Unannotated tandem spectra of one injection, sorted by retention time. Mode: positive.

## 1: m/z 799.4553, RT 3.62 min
MEDIUM:
187.144, 213.154, 215.132, 263.104, 284.195, 288.119, 383.193, 401.238, 402.243, 413.257, 455.241, 482.273, 484.310, 514.284, 551.277, 585.350, 799.451
STRONG:
187.068, 187.104, 288.151, 400.226, 401.200, 500.276, 512.310, 614.359
VERY STRONG:
300.154, 399.223, 613.354

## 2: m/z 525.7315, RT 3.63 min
MEDIUM:
256.108, 261.094, 491.140
STRONG:
104.054, 129.098, 130.061, 136.072, 159.088, 169.071, 187.107, 201.119, 240.134, 245.073, 258.144, 260.195, 263.139, 274.132, 279.163, 284.108, 285.086, 301.130, 354.713, 389.232, 460.194, 508.703, 517.214
VERY STRONG:
120.077, 273.133

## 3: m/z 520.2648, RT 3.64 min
MEDIUM:
223.151, 377.181, 480.221, 494.233
STRONG:
110.067, 115.046, 121.081, 129.097, 143.113, 209.100, 230.076, 237.122, 240.129, 260.086, 288.131, 322.187, 327.165, 343.163, 351.213, 379.206, 390.216, 434.233, 510.280, 514.259
VERY STRONG:
120.075, 157.056, 175.069, 203.064

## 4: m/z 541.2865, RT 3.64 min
MEDIUM:
84.039, 102.050, 110.064, 120.076, 136.071, 141.097, 157.129, 173.093, 231.112, 298.143, 306.156, 316.184, 375.706, 387.218, 390.200, 419.235, 436.203, 445.206, 488.288, 528.243
STRONG:
159.088, 169.094, 223.151, 251.148, 287.177, 389.694, 435.201
VERY STRONG:
286.173

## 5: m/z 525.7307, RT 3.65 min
MEDIUM:
120.077, 136.071, 142.058, 274.136, 284.100, 285.100, 491.147, 509.206
STRONG:
129.097, 130.060, 199.081, 225.062, 229.112, 239.076, 240.134, 245.074, 256.104, 258.142, 301.128, 362.102, 389.241, 460.204, 508.704, 517.212, 525.727
VERY STRONG:
159.087, 260.194, 273.132

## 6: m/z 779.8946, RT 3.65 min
WEAK:
86.090, 226.117, 237.117, 341.175, 504.240, 528.280, 532.771, 581.267, 593.815, 597.165, 661.846, 662.345, 679.355, 680.405, 680.858, 716.366, 735.394, 746.316, 771.386, 772.386, 776.386, 776.861, 777.361, 777.434, 778.012, 778.344
MEDIUM:
279.135
VERY STRONG:
779.893

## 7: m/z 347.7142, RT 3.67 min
MEDIUM:
101.067, 111.072, 132.097, 136.094, 138.063, 166.058, 178.129, 201.121, 207.090, 224.133, 229.117, 229.151, 235.153, 242.150, 252.155, 268.174, 273.187, 277.110, 287.147, 322.188, 335.210, 343.185
STRONG:
86.091, 110.067, 302.160, 344.170
VERY STRONG:
223.152, 251.147

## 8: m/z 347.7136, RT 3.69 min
MEDIUM:
111.072, 121.078, 129.100, 131.112, 132.099, 138.066, 160.039, 185.100, 201.066, 201.119, 206.131, 224.140, 234.128, 250.161, 268.178, 316.174, 322.184, 345.170
STRONG:
86.090, 120.076, 233.136, 252.150, 302.160, 344.170
VERY STRONG:
110.066, 178.130, 223.153, 251.148

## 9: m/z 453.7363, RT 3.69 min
MEDIUM:
87.050, 141.067, 143.038, 175.112, 184.067, 185.057, 271.174, 281.113, 288.202, 302.169, 384.198
STRONG:
120.075, 185.101, 201.123, 202.082, 229.151, 230.075, 235.107, 237.131, 254.157, 280.133, 298.137, 351.702, 401.228, 417.242, 451.235, 452.235
VERY STRONG:
173.124

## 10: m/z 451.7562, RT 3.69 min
MEDIUM:
118.085, 120.080, 121.080, 132.100, 136.071, 157.131, 166.082, 202.080, 229.154, 235.106, 237.134, 249.118, 259.153, 277.118, 281.108, 293.164, 309.115, 325.157, 351.698, 359.205, 401.226, 449.234
STRONG:
201.121, 230.074, 254.160, 384.202, 417.246
VERY STRONG:
173.125

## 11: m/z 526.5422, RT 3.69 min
MEDIUM:
129.066, 143.078, 144.073, 161.089, 172.069, 185.130, 203.137, 215.135, 216.103, 217.132, 228.133, 229.153, 239.156, 240.129, 257.155, 262.122, 273.128, 277.048, 299.184, 326.209, 334.150, 358.157
STRONG:
86.093, 116.066, 120.077, 201.119, 211.139
VERY STRONG:
276.039

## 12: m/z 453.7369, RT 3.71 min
MEDIUM:
143.039, 213.047, 229.152, 263.097, 277.116, 416.190, 433.213
STRONG:
86.090, 120.076, 174.129, 175.116, 184.068, 185.054, 201.121, 254.158, 271.174, 281.113, 288.199, 302.167, 304.158, 386.166, 401.228, 452.231
VERY STRONG:
173.125, 202.079, 230.075, 417.244, 451.229

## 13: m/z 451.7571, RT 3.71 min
MEDIUM:
86.089, 174.131, 175.117, 213.048, 229.152, 233.164, 237.133, 239.102, 254.159, 281.112, 302.167, 304.162, 343.163, 373.230, 386.166, 416.190
STRONG:
120.076, 184.067, 185.051, 201.120, 202.078, 271.174, 288.202, 351.699, 401.228, 417.244
VERY STRONG:
173.125, 230.074

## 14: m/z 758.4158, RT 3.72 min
WEAK:
217.116, 289.155, 558.300, 576.307, 608.831, 616.329, 656.867, 725.031, 749.425, 751.385, 756.360
MEDIUM:
185.162, 188.106, 213.152, 401.239, 558.798, 559.294, 614.844, 615.342, 656.358, 666.370, 749.910, 756.403, 758.412
STRONG:
288.154, 665.366, 665.868
VERY STRONG:
187.105

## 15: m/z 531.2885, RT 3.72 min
WEAK:
118.081, 120.100, 159.087, 169.129, 189.128, 217.078, 229.115, 279.041, 279.116, 281.135, 285.157, 302.115, 318.178, 356.167, 362.206, 398.182, 399.209, 402.211, 424.215, 514.301
MEDIUM:
120.076, 201.120, 278.037, 295.174, 472.750
STRONG:
277.041
VERY STRONG:
215.136, 276.041

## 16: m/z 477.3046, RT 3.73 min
MEDIUM:
88.034, 110.067, 132.094, 187.139, 216.133, 226.113, 229.150, 233.164, 340.254, 369.210, 384.839, 398.210, 427.215, 440.239, 450.201, 468.246
STRONG:
136.070, 155.078, 200.178, 215.137, 263.133, 284.122, 300.153, 397.205, 460.289
VERY STRONG:
86.092, 199.178, 227.172

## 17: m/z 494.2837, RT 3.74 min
MEDIUM:
86.090, 113.068, 127.082, 130.062, 136.070, 187.082, 187.108, 217.077, 229.116, 238.125, 263.136, 286.170, 339.156, 355.169, 372.202, 399.171, 494.283
STRONG:
120.076, 129.096, 159.089, 186.124, 214.113, 285.181, 300.166, 471.267, 472.272
VERY STRONG:
145.094, 173.089

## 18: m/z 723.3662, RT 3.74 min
MEDIUM:
159.089, 187.110, 243.137, 254.059, 295.123, 316.109, 355.153, 357.152, 377.145, 388.209, 583.312, 705.304, 717.372, 720.345, 721.306
STRONG:
186.167, 229.153, 429.191, 558.242, 637.363, 637.864, 710.851, 717.021, 717.687, 721.376
VERY STRONG:
185.161, 213.156, 723.359

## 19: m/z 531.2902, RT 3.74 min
WEAK:
120.074, 188.103, 201.121, 216.139, 228.133, 229.118, 231.107, 263.135, 281.126, 312.155, 313.154, 319.126, 351.160, 401.711, 410.722, 500.266, 504.235, 513.250
MEDIUM:
166.083, 217.080, 277.042, 278.037, 286.140, 300.158, 331.171, 362.206
VERY STRONG:
215.136, 276.040

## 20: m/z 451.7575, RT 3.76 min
WEAK:
118.082, 120.076, 195.109, 212.139, 238.135, 255.160, 293.160, 332.167, 342.697, 356.208, 359.205, 402.228
MEDIUM:
86.092, 128.103, 174.129, 185.099, 201.119, 237.132, 279.163, 302.169, 351.697, 352.200, 373.233, 384.201, 401.228, 449.238
STRONG:
254.159
VERY STRONG:
173.125

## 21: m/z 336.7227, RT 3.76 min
MEDIUM:
103.047, 103.093, 113.085, 118.061, 130.082, 138.061, 154.093, 170.058, 187.140, 198.101, 213.148, 256.875, 283.187, 285.171, 290.087, 310.182, 326.228, 328.207, 328.274
STRONG:
158.110, 159.084, 169.102, 186.130, 197.104, 214.130, 240.171, 327.213
VERY STRONG:
299.217

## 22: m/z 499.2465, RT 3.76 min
MEDIUM:
119.074, 130.066, 141.098, 187.113, 201.121, 276.171, 307.203, 326.145, 432.265
STRONG:
110.066, 120.075, 137.077, 159.088, 173.127, 217.080, 229.152, 233.128, 256.150, 261.122, 284.686, 344.180, 361.170, 418.219, 419.195, 450.252
VERY STRONG:
136.071, 417.713, 499.250

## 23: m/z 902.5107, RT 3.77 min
MEDIUM:
104.049, 148.059, 201.053, 215.105, 272.134, 327.152, 336.141, 435.669, 669.935, 726.627, 738.299, 752.352, 822.035, 853.882, 861.117, 861.156, 861.400, 862.392, 867.632, 871.642, 879.964, 881.111, 886.647, 892.631, 893.392, 896.860, 900.486
VERY STRONG:
902.509

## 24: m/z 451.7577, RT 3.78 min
WEAK:
87.051, 157.093, 209.145, 238.139, 279.170, 303.165, 332.166, 342.693, 384.205, 402.229
MEDIUM:
86.092, 118.080, 120.077, 174.128, 185.098, 201.120, 236.152, 237.131, 255.164, 293.155, 302.168, 352.198, 373.235, 449.235
STRONG:
254.161, 351.696, 401.229
VERY STRONG:
173.125

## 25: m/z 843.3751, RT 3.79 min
WEAK:
229.151, 443.205, 460.245, 486.258, 645.276, 648.328, 670.351, 711.358, 756.331, 761.308, 774.356, 826.669, 835.428, 838.938, 839.468, 840.409, 840.619, 840.851, 840.951, 841.662
MEDIUM:
388.098, 501.182, 572.218, 573.217, 643.254
VERY STRONG:
843.375

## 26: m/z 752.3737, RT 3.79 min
MEDIUM:
87.054, 147.070, 185.088, 215.164, 245.184, 246.146, 308.165, 359.239, 424.197, 506.798, 513.262, 539.251, 542.230, 601.796, 621.668, 659.776, 673.350, 673.546, 678.107, 684.855, 689.825, 693.300, 729.854, 730.774, 733.384, 735.299, 750.403
VERY STRONG:
752.370

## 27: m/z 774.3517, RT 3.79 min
MEDIUM:
88.036, 120.076, 129.097, 159.091, 203.066, 203.135, 216.096, 226.116, 273.072, 342.095, 360.103, 389.093, 415.183, 416.193, 437.181, 455.172, 474.192, 573.224, 574.218
STRONG:
158.041, 231.060, 370.091, 473.191, 502.186, 643.255
VERY STRONG:
388.097, 501.181, 572.218

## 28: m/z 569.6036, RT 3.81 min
MEDIUM:
101.067, 110.067, 136.072, 166.055, 183.109, 207.125, 215.137, 228.129, 229.118, 229.155, 235.115, 238.125, 242.145, 283.142, 300.161, 412.179, 446.207, 489.739, 520.916, 525.747, 530.578, 533.757, 563.261, 563.597, 569.599
STRONG:
118.082, 265.116
VERY STRONG:
237.121

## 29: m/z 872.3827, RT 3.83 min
WEAK:
487.248, 488.248, 694.360, 721.244, 721.364, 775.065, 837.355, 844.612, 857.082, 858.148, 860.906, 862.904
MEDIUM:
279.132, 685.280, 843.401, 843.626, 843.850, 844.370, 868.119, 868.412, 868.888, 869.394, 869.617, 869.881, 870.132, 870.388, 870.632
VERY STRONG:
872.387

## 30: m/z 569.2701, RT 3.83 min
MEDIUM:
84.038, 110.066, 118.080, 129.096, 156.072, 166.081, 244.089, 340.256, 369.199, 387.232, 417.689, 487.895, 489.715, 524.569, 539.248, 541.245, 545.733, 548.255, 567.265
STRONG:
120.077, 136.069, 193.094, 201.123, 228.130, 238.129, 412.182
VERY STRONG:
237.119, 265.114

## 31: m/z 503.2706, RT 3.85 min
STRONG:
86.090, 120.075, 129.103, 132.096, 136.070, 141.098, 159.087, 167.116, 169.095, 197.089, 229.114, 229.157, 242.149, 250.131, 277.121, 330.153, 343.160, 379.193, 386.163, 438.743, 450.117, 451.229, 484.735
VERY STRONG:
201.120, 329.145, 397.211, 417.247, 503.270

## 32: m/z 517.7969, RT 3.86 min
MEDIUM:
102.048, 136.070, 215.143, 237.115, 242.151, 287.136, 300.190, 318.179, 328.223, 334.140, 442.284, 479.512, 516.277
STRONG:
84.072, 129.096, 201.083, 201.120, 213.083, 219.094, 233.166, 241.079, 357.214, 473.277, 482.261, 499.329
VERY STRONG:
120.077, 173.124, 279.169

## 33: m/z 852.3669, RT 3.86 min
STRONG:
290.170, 324.231, 483.210, 489.188, 661.310, 667.604, 669.842, 677.357, 687.347, 730.395, 739.371, 803.381, 808.008, 809.006, 822.657, 843.369, 843.886, 844.631, 846.873, 848.374, 848.643, 848.863, 850.344
VERY STRONG:
843.133, 843.612, 843.654, 848.114, 850.070

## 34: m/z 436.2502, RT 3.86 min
MEDIUM:
188.143, 216.139, 241.150, 244.147, 254.120, 288.173, 298.169, 356.226, 371.246, 387.194, 393.261
STRONG:
86.089, 197.122, 209.088, 215.136, 224.174, 226.122, 229.156, 233.152, 271.149, 297.173, 299.209, 314.194, 339.203, 369.149, 400.242
VERY STRONG:
129.098, 386.177

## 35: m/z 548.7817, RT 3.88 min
MEDIUM:
102.050, 110.065, 130.059, 166.084, 187.076, 187.106, 189.118, 229.093, 236.146, 243.135, 256.153, 264.134, 284.142, 286.139, 320.119, 344.179, 408.714, 417.225, 418.720, 450.245, 476.761, 499.248
STRONG:
136.071, 229.152, 263.140
VERY STRONG:
235.141, 417.714, 418.217

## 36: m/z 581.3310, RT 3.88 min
MEDIUM:
173.124, 185.120, 229.151, 234.147, 243.137, 270.112, 299.208, 305.170, 436.301, 478.866, 500.241, 515.216, 523.720, 528.282, 531.630, 537.625, 537.972, 547.778, 548.271, 557.776
STRONG:
86.091, 129.098, 215.136, 226.114, 233.146, 517.341, 556.797
VERY STRONG:
581.329

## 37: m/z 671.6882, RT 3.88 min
WEAK:
473.238
MEDIUM:
86.089, 120.078, 130.060, 136.073, 159.089, 212.134, 227.100, 229.153, 246.146, 323.168, 431.218, 457.269, 476.919, 544.305, 573.777, 574.294, 585.300, 651.901, 654.893, 665.888, 669.298, 669.519, 669.697, 670.006, 671.695
STRONG:
264.141
VERY STRONG:
263.137

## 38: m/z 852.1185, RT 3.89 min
MEDIUM:
213.129, 230.072, 231.108, 355.165, 465.236, 587.318, 615.777, 651.346, 677.323, 694.351, 751.306, 751.778, 767.418, 803.750, 808.005, 809.001, 814.409, 819.853, 838.618, 843.405, 843.631, 843.920, 848.370, 849.123, 849.505, 850.356, 850.430
VERY STRONG:
852.115

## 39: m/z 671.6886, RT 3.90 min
WEAK:
226.111, 228.134, 235.112, 300.124, 318.142, 423.729, 458.268, 508.943, 544.290, 552.355, 664.855, 666.344, 669.703, 669.838, 671.696
MEDIUM:
229.154, 265.144, 323.174, 452.907, 457.268, 584.308, 585.300, 586.307, 669.411, 669.870, 670.013
STRONG:
264.140
VERY STRONG:
263.137

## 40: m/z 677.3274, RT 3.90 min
STRONG:
120.078, 130.062, 166.088, 229.151, 235.104, 264.134, 300.113, 413.202, 432.216, 441.177, 544.281, 545.293, 576.764, 652.291, 668.307, 669.105, 674.700, 675.498, 675.697
VERY STRONG:
159.087, 263.132, 318.129, 431.213, 669.498, 674.903, 675.096, 675.308, 675.391

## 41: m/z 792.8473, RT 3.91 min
MEDIUM:
229.195, 230.154, 280.089, 340.146, 349.159, 455.181, 463.181, 471.274, 500.263, 559.231, 587.749, 640.862, 645.349, 679.051, 709.693, 711.603, 732.845, 762.402, 770.317, 771.032, 778.946, 787.696, 788.386, 789.403, 790.730, 792.859
STRONG:
699.251
VERY STRONG:
229.153

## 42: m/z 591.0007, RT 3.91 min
MEDIUM:
171.107, 189.124, 207.106, 457.241
STRONG:
86.090, 102.050, 120.075, 187.142, 199.178, 201.121, 215.135, 228.175, 229.151, 231.099, 234.168, 243.134, 245.089, 261.158, 262.158, 343.166, 344.178, 460.247, 494.258, 514.781, 573.337, 588.318, 590.998
VERY STRONG:
233.162

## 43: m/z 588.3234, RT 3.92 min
MEDIUM:
116.065, 200.184, 219.142, 229.131, 245.185, 262.163, 298.203, 418.091, 449.742, 586.290
STRONG:
86.090, 120.074, 132.098, 187.140, 201.120, 215.138, 231.094, 243.142, 302.148, 344.179, 410.227, 515.793, 522.755, 573.334
VERY STRONG:
199.178, 227.172, 233.164, 261.160

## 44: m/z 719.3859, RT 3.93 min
MEDIUM:
169.090, 187.138, 215.146, 229.146, 343.158, 359.176, 387.220, 428.249, 456.245, 515.207, 577.301, 577.805, 603.314, 607.363, 643.619, 660.844, 682.897, 711.875, 715.882, 716.314, 717.315, 717.405, 717.449, 717.807
STRONG:
263.134, 287.177, 719.391
VERY STRONG:
286.174

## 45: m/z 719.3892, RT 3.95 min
MEDIUM:
84.076, 258.119, 263.141, 279.125, 282.191, 287.175, 341.700, 343.164, 428.244, 429.251, 456.247, 499.886, 511.247, 514.210, 524.197, 543.252, 543.828, 598.798, 622.278, 651.638, 651.872, 660.867, 678.372, 701.935, 715.938, 717.430
STRONG:
719.391
VERY STRONG:
286.173

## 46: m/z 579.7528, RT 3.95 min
MEDIUM:
120.075, 186.123, 187.141, 218.142, 261.077, 301.154, 464.679, 465.667, 500.206
STRONG:
136.072, 159.088, 217.128, 229.156, 264.136, 270.186, 299.165, 339.150, 398.174, 450.676, 466.165, 473.676, 474.172, 508.210, 514.203, 523.209, 523.708, 576.893
VERY STRONG:
579.753

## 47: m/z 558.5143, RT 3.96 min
MEDIUM:
157.133, 187.085, 201.119, 213.087, 229.118, 270.112, 279.093, 316.145, 452.216, 455.207, 495.234, 511.256
STRONG:
132.097, 136.071, 159.089, 173.126, 185.160, 231.168, 245.181, 269.119, 287.137, 381.152, 493.228, 497.235
VERY STRONG:
223.104, 251.098, 380.146, 398.164

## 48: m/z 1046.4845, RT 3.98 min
MEDIUM:
204.086, 504.259, 573.233, 583.273, 608.268, 645.228, 682.339, 686.381, 759.325, 827.328, 836.404, 845.378, 846.364, 897.372, 898.338, 1041.399
STRONG:
244.129, 274.086, 396.229, 494.237, 644.233, 685.391, 758.335, 844.355, 915.384, 1028.485
VERY STRONG:
757.322, 1046.479

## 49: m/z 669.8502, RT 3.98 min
MEDIUM:
166.083, 212.140, 213.118, 279.130, 279.166, 341.223, 359.240, 374.195, 415.218, 427.226, 514.270, 539.309, 563.234, 635.535, 636.310, 657.864, 666.010, 668.346
STRONG:
120.073, 136.071, 227.096, 264.139, 440.239, 539.255, 585.296, 659.869, 666.864
VERY STRONG:
263.137

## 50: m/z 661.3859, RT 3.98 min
MEDIUM:
173.130, 195.114, 201.120, 231.166, 247.141, 258.125, 417.258, 446.239, 555.303, 589.300
STRONG:
87.049, 136.073, 158.099, 159.087, 171.108, 185.090, 204.104, 217.132, 230.124, 280.165, 286.135, 298.175, 362.205, 528.261, 661.381
VERY STRONG:
215.136, 299.170, 415.251

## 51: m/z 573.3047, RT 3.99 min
MEDIUM:
102.050, 159.089, 187.109, 199.177, 213.154, 217.074, 217.128, 233.108, 245.188, 318.178, 326.169, 331.160, 340.264, 443.248, 456.296, 535.278, 542.264, 570.234
STRONG:
129.099, 136.074, 169.092, 173.128, 215.135, 227.173, 229.115, 330.162, 497.263
VERY STRONG:
201.121

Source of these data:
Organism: Homo sapiens
MS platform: maXis
Extract: ethyl acetate and methanol
Material: sputum
Clinical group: cystic fibrosis
Method: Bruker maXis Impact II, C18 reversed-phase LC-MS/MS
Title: Longitudinal CF Sputum Samples
Accession: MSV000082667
